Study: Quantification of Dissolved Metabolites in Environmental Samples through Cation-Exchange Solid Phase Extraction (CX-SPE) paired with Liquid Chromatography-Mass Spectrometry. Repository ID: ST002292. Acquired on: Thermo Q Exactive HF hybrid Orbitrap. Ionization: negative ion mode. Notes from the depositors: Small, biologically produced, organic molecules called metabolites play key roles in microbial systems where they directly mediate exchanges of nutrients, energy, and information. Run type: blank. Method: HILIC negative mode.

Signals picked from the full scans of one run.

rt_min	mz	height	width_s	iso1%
10.37	269.942	4.3e4	8	-
10.37	141.030	4.2e4	26	-
10.39	97.971	7.9e4	9	-
10.39	212.016	4.9e4	8	-
10.39	202.499	4.6e4	14	-
10.40	61.017	9.5e4	19	-
10.44	221.024	1.4e5	10	-
10.44	122.002	6.9e4	9	-
10.44	95.984	4.6e4	15	-
10.44	268.022	4.2e4	12	-
10.45	157.086	4.6e4	66	-
10.47	93.034	3.2e5	21	-
10.47	212.019	6.5e4	7	-
10.47	124.001	5.1e4	44	-
10.47	142.040	5.1e4	32	-
10.47	74.961	4.9e4	22	-
10.47	199.073	4.3e4	32	-
10.48	242.105	4.6e4	35	-
10.50	199.062	5.1e4	58	-
10.50	217.072	4.3e4	25	-
10.52	85.028	3.1e5	20	-
10.52	66.009	3.0e5	4	-
10.52	122.035	2.9e5	44	-
10.52	65.997	2.1e5	17	-
10.52	114.935	1.4e5	8	-
10.52	94.004	8.3e4	9	-
10.52	200.057	5.8e4	21	-
10.52	155.035	5.1e4	30	-
10.52	237.090	5.1e4	30	-
10.52	93.020	4.8e4	8	-
10.52	182.047	4.6e4	9	-
10.52	117.045	4.5e4	33	-
10.53	141.000	1.3e5	18	-
10.53	92.927	4.5e4	60	-
10.55	195.030	8.4e4	8	-
10.56	167.053	1.0e5	7	-
10.56	61.027	6.2e4	11	-
10.58	61.036	6.1e4	15	-
10.59	61.116	1.7e5	6	-
10.59	223.003	1.4e5	10	-
10.59	165.040	1.2e5	63	-
10.61	76.003	6.2e4	26	-
10.61	128.034	5.9e4	46	-
10.63	61.996	3.2e5	9	-
10.63	144.056	1.5e5	24	-
10.63	149.046	1.4e5	25	-
10.63	140.071	1.2e5	30	-
10.63	174.067	7.7e4	12	-
10.63	212.018	6.9e4	10	-
10.63	237.090	5.5e4	11	-
10.63	122.071	4.6e4	67	-
10.63	94.962	4.5e4	31	-
10.63	137.046	4.3e4	31	-
10.64	93.008	1.7e5	12	-
10.64	114.935	1.6e5	10	-
10.64	167.053	9.9e4	16	-
10.64	225.089	8.7e4	17	-
10.64	227.057	4.9e4	49	-
10.64	82.960	4.7e4	27	-
10.64	207.088	4.5e4	20	-
10.66	337.907	1.6e5	103	-
10.66	312.012	1.4e5	106	-
10.66	198.954	5.1e4	16	-
10.67	339.905	7.0e4	78	-
10.67	158.035	4.2e4	20	-
10.70	61.002	1.6e5	6	-
10.70	267.073	5.2e4	19	-
10.74	179.034	6.4e4	10	-
10.75	155.009	5.6e4	9	-
10.77	225.999	1.8e5	12	-
10.77	188.094	5.3e4	65	-
10.77	217.072	4.8e4	10	-
10.78	135.044	7.4e4	15	-
10.78	61.027	6.4e4	29	-
10.78	183.004	4.4e4	13	-
10.80	417.976	4.3e4	49	-
10.80	162.030	4.1e4	55	-
10.82	114.935	1.1e5	4	-
10.83	212.019	7.2e4	19	-
10.85	99.044	1.9e5	4	-
10.88	211.036	9.4e4	11	-
10.90	377.984	7.4e4	58	-
10.90	88.039	4.2e4	39	-
10.91	71.013	3.3e5	16	-
10.91	151.051	6.0e4	24	-
10.93	82.029	3.6e5	11	-
10.93	99.044	3.1e5	14	-
10.93	94.029	1.3e5	112	-
10.93	149.046	1.3e5	11	-
10.93	125.899	7.4e4	18	-
10.93	150.030	6.3e4	11	-
10.93	156.056	5.9e4	22	-
10.93	230.105	4.6e4	9	-
10.93	132.029	4.4e4	4	-
10.94	131.036	3.5e5	11	-
10.94	68.013	3.4e5	11	-
10.94	66.009	2.5e5	6	-
10.94	107.024	2.2e5	8	-
10.94	147.067	2.1e5	11	-
10.94	108.019	1.6e5	11	-
10.94	172.062	1.2e5	11	-
10.94	116.024	1.2e5	12	-
10.94	76.987	7.6e4	7	-
10.94	140.046	7.6e4	10	-
10.94	128.034	6.6e4	8	-
10.94	237.090	6.4e4	30	-
10.94	123.019	6.0e4	11	-
10.94	205.072	5.8e4	16	-
10.94	76.003	5.5e4	10	-
10.94	117.045	4.4e4	36	-
10.94	115.014	4.3e4	13	-
10.94	84.044	4.2e4	19	-
10.96	114.935	1.2e5	11	-
10.96	135.067	9.9e4	8	-
10.96	69.008	8.3e4	15	-
10.96	94.040	6.0e4	4	-
10.96	155.045	5.8e4	10	-
10.96	94.997	5.0e4	48	-
10.96	137.046	5.0e4	31	-
10.96	177.041	4.6e4	38	-
10.98	80.011	2.8e5	734	-
10.98	244.906	5.2e4	42	-
10.99	199.007	7.3e4	17	-
10.99	179.057	5.9e4	26	-
11.01	61.001	3.1e5	6	-
11.01	199.073	4.3e4	9	-
11.07	229.018	2.7e5	9	13
11.07	159.004	9.1e4	10	-
11.07	140.993	5.0e4	6	-
11.09	184.020	8.4e4	7	-
11.10	114.004	2.1e5	9	-
11.10	167.053	6.4e4	26	-
11.10	258.922	4.5e4	15	-
11.12	146.965	1.5e5	64	-
11.12	191.989	5.2e4	18	-
11.12	193.014	4.9e4	14	-
11.12	211.074	4.8e4	32	-
11.12	180.078	4.2e4	47	-
11.12	217.072	4.2e4	33	-
11.14	141.000	1.3e5	35	-
11.17	114.935	1.3e5	12	-
11.17	174.078	8.6e4	9	-
11.17	203.489	7.5e4	15	-
11.17	149.054	6.7e4	9	-
11.17	146.055	6.6e4	12	-
11.17	188.057	6.5e4	26	-
11.17	84.027	6.5e4	47	-
11.17	104.024	6.2e4	15	-
11.17	152.035	4.9e4	128	-
11.17	159.030	4.8e4	16	-
11.17	241.085	4.5e4	10	-
11.17	201.089	4.4e4	11	-
11.17	98.966	4.2e4	30	-
11.19	66.009	2.6e5	9	-
11.19	149.046	1.6e5	12	-
11.19	200.986	1.5e5	17	-
11.19	172.062	1.3e5	12	-
11.19	202.073	1.1e5	13	-
11.19	61.017	1.1e5	6	-
11.19	216.089	8.2e4	14	-
11.19	160.062	8.1e4	9	-
11.19	76.987	7.7e4	9	-
11.19	162.078	6.3e4	14	-
11.19	119.946	5.5e4	60	-
11.19	158.072	5.3e4	28	-
11.19	117.928	4.6e4	15	-
11.19	79.029	4.5e4	11	-
11.20	108.019	2.2e5	14	-
11.20	294.904	1.2e5	40	-
11.20	117.020	5.7e4	8	-
11.20	224.094	4.4e4	36	-
11.20	400.869	4.2e4	29	-
11.22	92.050	1.3e5	300	-
11.23	191.493	1.1e5	16	-
11.23	61.027	6.0e4	20	-
11.25	184.062	1.1e5	19	-
11.25	94.004	9.0e4	10	-
11.25	195.008	5.9e4	8	-
11.27	114.935	1.2e5	6	-
11.28	138.019	1.9e5	167	-
11.28	268.925	4.7e4	30	-
11.31	180.030	4.3e4	15	-
11.31	171.102	4.1e4	5	-
11.33	196.054	5.7e4	47	-
11.35	141.000	1.3e5	20	-
11.36	61.996	2.8e5	6	-
11.36	114.935	1.2e5	4	-
11.36	373.024	1.1e5	20	-
11.36	168.996	4.9e4	12	-
11.38	215.997	5.8e4	11	-
11.38	94.998	4.7e4	9	-
11.40	61.036	8.0e4	17	-
11.40	139.032	5.8e4	29	-
11.41	128.002	5.0e4	9	-
11.43	61.116	1.6e5	11	-
11.43	114.935	1.3e5	5	-
11.43	257.013	1.3e5	11	-
11.44	313.932	1.5e5	15	-
11.44	94.962	1.0e5	8	-
11.44	196.002	8.7e4	15	-
11.44	61.027	7.4e4	44	-
11.44	268.902	7.2e4	20	-
11.44	108.995	6.7e4	16	-
11.44	350.045	5.7e4	22	-
11.44	176.929	4.4e4	13	-
11.46	115.076	1.5e5	149	-
11.46	370.870	1.3e5	11	-
11.46	91.021	1.3e5	298	-
11.46	134.972	1.2e5	15	-
11.46	364.890	1.1e5	11	-
11.46	293.892	1.1e5	14	-
11.46	267.073	9.3e4	23	-
11.46	209.934	8.2e4	21	-
11.46	218.963	6.8e4	11	-
11.46	258.922	5.4e4	34	-
11.46	366.887	5.3e4	14	-
11.48	156.944	3.3e5	17	-
11.48	288.910	2.4e5	15	15
11.48	139.006	2.1e5	74	-
11.48	235.954	2.0e5	24	-
11.48	311.902	1.3e5	11	-
11.48	234.933	1.3e5	30	-
11.48	272.884	1.1e5	6	-
11.48	78.973	9.2e4	11	-
11.48	146.045	7.9e4	15	-
11.48	212.133	7.1e4	72	-
11.48	216.922	6.1e4	34	-
11.48	117.928	5.9e4	13	-
11.49	234.922	2.9e5	15	-
11.49	114.935	1.1e5	5	-
11.49	136.936	1.0e5	22	-
11.49	312.900	6.8e4	15	-
11.49	61.004	6.6e4	29	-
11.49	287.912	6.1e4	26	-
11.49	294.889	5.6e4	18	-
11.49	245.013	4.8e4	10	-
11.51	194.940	3.6e5	18	-
11.51	195.906	8.5e4	18	-
11.51	140.985	6.4e4	23	-
11.51	227.097	5.4e4	11	-
11.52	94.963	9.0e4	18	-
11.54	61.996	3.5e5	8	-
11.54	61.017	1.3e5	6	-
11.54	137.940	1.2e5	49	-
11.55	227.058	5.1e4	11	-
11.57	256.915	6.1e4	76	-
11.57	217.072	4.2e4	31	-
11.59	61.116	1.5e5	10	-
11.59	104.034	1.0e5	15	-
11.59	129.018	4.5e4	10	-
11.60	185.083	9.1e4	22	-
11.60	125.899	8.1e4	16	-
11.60	212.016	5.4e4	8	-
11.60	158.072	5.0e4	31	-
11.60	176.082	4.9e4	28	-
11.60	151.051	4.4e4	17	-
11.62	114.935	1.2e5	11	-
11.62	124.001	5.0e4	34	-
11.62	215.056	4.4e4	10	-
11.67	300.905	8.4e4	75	-
11.72	151.051	4.4e4	27	-
11.73	61.116	1.8e5	23	-
11.73	138.067	1.5e5	34	-
11.73	191.056	7.7e4	30	-
11.77	161.045	2.5e5	52	-
11.77	61.017	7.1e4	11	-
11.77	61.005	6.1e4	23	-
11.77	227.105	6.1e4	18	-
11.77	95.060	5.1e4	27	-
11.77	199.062	4.5e4	50	-
11.80	114.935	1.3e5	24	-
11.80	108.039	7.1e4	25	-
11.80	200.057	5.2e4	34	-
11.80	199.073	5.1e4	26	-
11.80	145.983	4.9e4	52	-
11.80	124.001	4.8e4	44	-
11.80	115.014	4.3e4	8	-
11.80	180.078	4.2e4	16	-
11.81	99.019	1.5e5	17	-
11.81	141.000	1.2e5	16	-
11.83	113.023	4.7e4	19	-
11.83	227.097	4.6e4	32	-
11.83	154.061	4.5e4	22	-
11.83	137.071	4.4e4	26	-
11.86	137.940	1.6e5	19	-
11.86	195.030	8.4e4	18	-
11.86	92.927	4.5e4	63	-
11.88	341.110	1.0e5	41	-
11.88	79.029	4.7e4	26	-
11.89	272.019	1.2e5	144	-
11.91	61.001	2.6e5	8	-
11.91	212.018	7.2e4	55	-
11.91	267.073	6.0e4	14	-
11.91	110.984	4.2e4	26	-
11.93	94.004	6.1e4	25	-
11.93	230.105	5.9e4	30	-
11.95	92.032	4.6e4	29	-
11.95	162.030	4.2e4	48	-
11.96	207.992	6.9e4	11	-
11.98	125.899	7.5e4	27	-
11.98	227.058	4.6e4	31	-
11.99	348.870	5.8e4	27	-
12.01	119.946	7.1e4	63	-
12.01	94.997	5.2e4	71	-
12.03	61.996	2.9e5	12	-
12.04	212.131	6.3e4	21	-
12.04	76.987	5.3e4	13	-
12.06	122.035	2.8e5	5	-
12.06	108.019	1.7e5	5	-
12.06	164.046	7.9e4	8	-
12.06	211.276	6.4e4	16	-
12.06	76.003	6.1e4	11	-
12.06	104.024	5.4e4	9	-
12.07	141.000	1.3e5	22	-
12.07	179.057	5.1e4	41	-
12.12	89.013	1.1e5	12	-
12.12	156.056	7.8e4	13	-
12.12	243.100	5.9e4	21	-
12.12	158.072	5.1e4	21	-
12.14	132.029	1.8e5	16	-
12.16	182.971	7.3e4	20	-
12.16	339.201	4.9e4	29	-
12.16	227.093	4.5e4	5	-
12.17	184.020	7.3e4	13	-
12.19	114.004	3.0e5	14	-
12.19	114.935	8.9e4	6	-
12.19	196.063	7.4e4	8	-
12.20	61.027	6.5e4	10	-
12.22	61.036	7.1e4	8	-
12.22	231.013	6.5e4	11	-
12.24	230.021	1.3e5	15	-
12.24	322.887	8.3e4	68	-
12.25	199.018	1.7e5	11	-
12.25	125.899	6.3e4	12	-
12.27	61.017	7.3e4	21	-
12.30	78.958	5.3e4	51	-
12.32	227.098	4.4e4	12	-
12.33	92.050	1.4e5	65	-
12.33	212.134	6.5e4	29	-
12.35	149.024	4.7e4	18	-
12.37	181.014	3.1e5	20	10
12.37	61.116	1.5e5	23	-
12.37	189.040	7.7e4	46	-
12.38	193.014	1.4e5	14	-
12.38	159.029	1.1e5	17	-
12.42	66.009	2.8e5	4	-
12.42	125.899	7.4e4	12	-
12.42	135.030	4.6e4	10	-
12.42	137.046	4.3e4	13	-
12.42	76.003	4.2e4	23	-
12.43	239.140	5.6e4	60	-
12.45	113.023	5.2e4	23	-
12.45	440.861	5.0e4	40	-
12.46	61.027	6.6e4	18	-
12.46	227.094	4.7e4	30	-
12.50	166.014	5.5e4	22	-
12.53	99.044	4.3e4	30	-
12.54	312.012	1.2e5	157	-
12.56	121.040	1.2e5	13	-
12.56	114.935	1.0e5	19	-
12.56	210.079	9.6e4	5	-
12.56	216.089	9.4e4	7	-
12.56	119.061	8.0e4	7	-
12.56	125.899	6.5e4	28	-
12.56	169.051	5.3e4	16	-
12.56	217.073	4.5e4	21	-
12.56	170.028	4.5e4	104	-
12.58	242.997	7.9e4	14	-
12.58	428.851	4.5e4	58	-
12.58	155.036	4.3e4	17	-
12.59	95.984	4.6e4	13	-
12.61	329.125	5.0e4	10	-
12.63	61.017	6.4e4	7	-
12.64	481.096	1.0e5	12	-
12.64	587.061	5.7e4	11	-
12.64	351.143	5.3e4	9	-
12.64	399.155	5.1e4	11	-
12.64	182.009	4.4e4	23	-
12.66	389.127	3.6e5	11	-
12.66	416.146	2.8e5	9	-
12.66	122.035	2.7e5	21	-
12.66	397.114	1.0e5	12	-
12.66	114.935	8.8e4	6	-
12.66	255.101	5.8e4	12	-
12.66	237.090	4.4e4	31	-
12.66	230.105	4.3e4	17	-
12.66	148.062	4.2e4	12	-
12.66	199.062	4.1e4	17	-
12.67	375.132	2.8e5	12	-
12.67	391.124	1.3e5	11	-
12.67	177.040	1.2e5	47	-
12.67	283.639	8.6e4	977	-
12.67	212.131	7.8e4	34	-
12.67	61.027	6.6e4	17	-
12.67	388.123	6.4e4	10	-
12.67	227.099	4.6e4	25	-
12.69	194.906	2.3e5	4	-
12.69	134.894	5.8e4	7	-
12.69	374.128	5.5e4	8	-
12.69	503.078	4.9e4	10	-
